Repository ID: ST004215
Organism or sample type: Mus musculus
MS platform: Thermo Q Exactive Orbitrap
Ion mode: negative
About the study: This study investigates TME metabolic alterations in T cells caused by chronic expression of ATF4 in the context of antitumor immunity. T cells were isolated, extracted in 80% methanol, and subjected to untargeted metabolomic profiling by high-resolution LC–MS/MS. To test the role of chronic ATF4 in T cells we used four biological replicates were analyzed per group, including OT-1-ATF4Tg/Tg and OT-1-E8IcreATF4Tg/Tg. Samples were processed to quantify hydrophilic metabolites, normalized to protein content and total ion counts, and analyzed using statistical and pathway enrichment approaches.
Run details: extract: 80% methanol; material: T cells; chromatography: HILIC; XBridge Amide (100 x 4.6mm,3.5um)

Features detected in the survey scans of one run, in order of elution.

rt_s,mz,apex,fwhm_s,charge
362,123.9020,3.1e4,99,-
362,94.9719,2.4e4,60,-
362,92.0256,2.4e4,26,-
362,129.7770,2.1e4,15,-
362,138.0562,2.1e4,17,-
364,71.0139,2.2e5,17,-
364,89.1128,1.6e5,17,-
364,99.0087,7.9e4,22,-
364,116.2029,7.9e4,17,-
364,200.1403,2.7e4,24,-
364,218.0065,2.6e4,19,-
364,141.1930,2.2e4,19,-
365,162.0772,3.4e5,299,-
365,89.0219,2.1e5,38,-
365,203.0230,3.3e4,51,-
365,190.1085,3.2e4,69,-
365,135.0504,2.6e4,36,-
365,134.0610,2.5e4,14,-
365,145.0407,2.1e4,24,-
365,207.0510,2.1e4,33,-
367,180.0878,2.0e5,292,-
367,89.0019,9.4e4,21,-
367,144.0415,4.1e4,24,-
367,187.0513,2.5e4,17,-
369,130.2432,2.2e5,15,-
369,136.8916,1.9e5,21,-
369,192.0336,1.8e5,9,-
369,214.0275,1.7e5,14,-
369,173.0043,1.4e5,12,-
369,130.0471,1.2e5,15,-
369,116.0680,8.7e4,24,-
369,130.1044,7.6e4,10,-
369,135.8947,7.4e4,15,-
369,170.8332,5.9e4,14,-
369,175.0012,5.3e4,9,-
369,168.8363,4.6e4,10,-
369,193.0717,4.3e4,33,-
369,146.0281,4.0e4,34,-
369,357.0618,3.5e4,19,-
369,222.0902,3.5e4,12,-
369,132.9000,3.4e4,15,-
369,172.8303,3.4e4,17,-
369,430.2846,3.1e4,12,-
369,100.0403,2.8e4,46,-
369,136.0073,2.2e4,50,-
369,127.0764,2.1e4,14,-
370,257.8190,1.7e5,14,-
370,186.1136,1.4e5,19,-
370,132.0940,6.6e4,24,-
370,184.8316,5.9e4,12,-
370,153.8686,5.9e4,9,-
370,182.8346,5.4e4,10,-
370,155.9111,4.1e4,10,-
370,157.9083,3.7e4,7,-
370,194.9057,3.5e4,12,-
370,129.0606,3.4e4,7,-
370,242.7899,2.6e4,7,-
370,196.0285,2.5e4,15,-
370,188.0928,2.4e4,27,-
370,61.0201,2.4e4,15,-
370,170.0571,2.0e4,29,-
372,130.0701,8.2e4,41,-
372,89.0148,5.9e4,29,-
372,176.9809,4.6e4,24,-
372,168.8577,4.4e4,15,-
372,166.8606,3.5e4,10,-
372,152.0023,3.5e4,43,-
372,131.8899,3.2e4,19,-
372,222.9679,3.2e4,15,-
372,164.0789,3.0e4,16,-
372,116.0573,2.6e4,67,-
372,78.0351,2.5e4,79,-
372,252.9414,2.4e4,26,-
372,192.0878,2.2e4,14,-
372,255.1965,2.0e4,10,-
374,208.9345,1.1e5,17,-
374,130.1282,1.0e5,16,-
374,210.9310,6.0e4,12,-
374,192.9585,3.6e4,31,-
374,330.9189,3.1e4,16,-
376,164.8360,2.1e5,19,-
376,255.8220,1.4e5,12,-
376,201.8019,1.2e5,15,-
376,116.0760,7.9e4,29,-
376,121.0390,6.0e4,96,-
376,193.8155,5.5e4,15,-
376,130.1081,2.0e4,24,-
376,138.0304,2.0e4,17,-
377,130.0825,2.8e5,33,-
379,146.8668,8.0e4,46,-
379,239.0771,4.5e4,154,-
379,130.1054,4.0e4,17,-
381,116.1059,3.2e4,21,-
381,229.1442,2.6e4,36,-
381,162.0230,2.5e4,19,-
381,157.0699,2.2e4,10,-
381,131.0662,2.1e4,9,-
383,144.8696,7.3e4,48,-
383,158.8467,4.4e4,17,-
384,129.9311,1.0e5,10,-
